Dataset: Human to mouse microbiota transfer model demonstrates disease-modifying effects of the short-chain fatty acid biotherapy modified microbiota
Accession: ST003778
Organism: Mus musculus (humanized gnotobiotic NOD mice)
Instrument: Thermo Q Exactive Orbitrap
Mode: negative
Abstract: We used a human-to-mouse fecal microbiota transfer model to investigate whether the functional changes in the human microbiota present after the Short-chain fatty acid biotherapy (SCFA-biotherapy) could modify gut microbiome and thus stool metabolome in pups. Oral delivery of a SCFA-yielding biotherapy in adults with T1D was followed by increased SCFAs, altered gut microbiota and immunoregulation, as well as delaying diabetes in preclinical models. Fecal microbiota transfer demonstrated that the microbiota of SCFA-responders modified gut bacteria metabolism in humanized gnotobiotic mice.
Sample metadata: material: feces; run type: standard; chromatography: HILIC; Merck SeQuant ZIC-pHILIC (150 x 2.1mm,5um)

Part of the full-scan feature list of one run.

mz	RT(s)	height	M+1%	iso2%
106.041	34	2.7e6	5	-
109.041	34	5.3e5	-	-
107.036	34	4.3e5	-	-
145.052	34	2.8e5	-	-
132.057	34	2.7e5	-	-
136.052	34	2.6e5	-	-
163.062	34	2.6e5	-	-
92.025	34	2.1e5	-	-
111.056	34	1.7e5	-	-
120.057	34	1.6e5	-	-
148.052	34	1.6e5	-	-
121.052	34	1.6e5	-	-
150.067	34	1.5e5	-	-
106.041	101	1.1e6	5	-
107.036	101	1.9e5	-	-
106.041	108	6.6e5	-	-
107.036	108	1.5e5	-	-
339.199	194	3.6e5	23	-
397.226	195	1.8e5	-	-
309.174	198	7.0e5	18	-
325.184	198	5.8e5	21	-
265.148	199	2.9e6	13	4
353.200	199	3.8e5	-	-
311.168	200	6.8e5	19	4
283.264	201	3.3e6	21	3
106.041	201	2.0e6	6	-
311.099	201	8.5e5	30	-
107.036	201	3.9e5	-	-
91.030	201	1.9e5	-	-
132.057	201	1.8e5	-	-
136.051	201	1.5e5	-	-
250.145	203	6.1e5	18	-
297.153	203	2.4e5	-	-
279.233	204	2.7e6	22	-
281.249	204	1.1e6	22	-
253.217	204	3.0e5	-	-
255.233	205	8.5e6	18	2
241.217	206	3.0e5	-	-
277.217	207	3.3e5	-	-
323.222	208	1.7e5	-	-
297.047	208	1.5e5	-	-
227.201	209	1.5e6	15	-
297.243	209	2.6e5	24	-
314.079	209	2.0e5	-	-
90.971	209	1.5e5	-	-
106.041	210	1.3e6	-	-
109.041	210	6.7e5	-	-
107.036	210	4.6e5	-	-
121.052	210	4.2e5	-	-
136.051	210	3.8e5	-	-
239.129	210	3.7e5	16	-
132.057	210	3.4e5	-	-
124.051	210	2.9e5	-	-
295.228	210	2.9e5	23	-
148.052	210	2.5e5	-	-
145.052	210	2.5e5	-	-
150.067	210	2.4e5	-	-
122.036	210	2.0e5	-	-
336.327	210	1.8e5	-	-
123.056	210	1.8e5	-	-
120.057	210	1.8e5	-	-
175.062	210	1.8e5	-	-
91.030	210	1.6e5	-	-
138.067	210	1.6e5	-	-
134.036	210	1.5e5	-	-
96.970	211	2.3e5	-	-
362.197	211	2.2e5	27	-
189.104	211	1.9e5	-	-
311.223	212	1.9e5	-	-
313.079	213	6.9e5	-	-
236.105	213	4.2e5	-	-
199.170	214	6.7e6	14	1
293.176	214	3.1e6	19	-
221.155	214	5.5e5	19	-
236.096	214	3.6e5	-	-
299.201	216	4.1e6	23	-
219.175	216	6.0e5	-	-
213.186	216	2.6e5	-	-
313.181	216	1.6e5	-	-
205.160	216	8.5e5	-	-
304.236	216	4.6e5	-	-
220.147	217	3.0e5	-	-
235.170	217	2.8e5	23	-
301.217	218	3.9e6	23	-
306.146	218	3.1e5	15	-
239.060	219	3.5e6	-	-
303.233	219	1.9e6	-	-
223.028	219	1.6e6	-	-
233.155	219	3.3e5	-	-
225.025	219	1.7e5	-	-
185.155	220	6.6e5	14	-
241.056	220	3.5e5	17	-
240.060	221	6.1e5	-	-
317.212	221	2.2e5	-	-
106.041	222	1.4e6	-	-
107.036	222	2.1e5	-	-
361.224	222	1.8e5	-	-
171.139	223	2.8e6	12	-
224.028	223	2.6e5	-	-
315.197	223	2.4e5	24	-
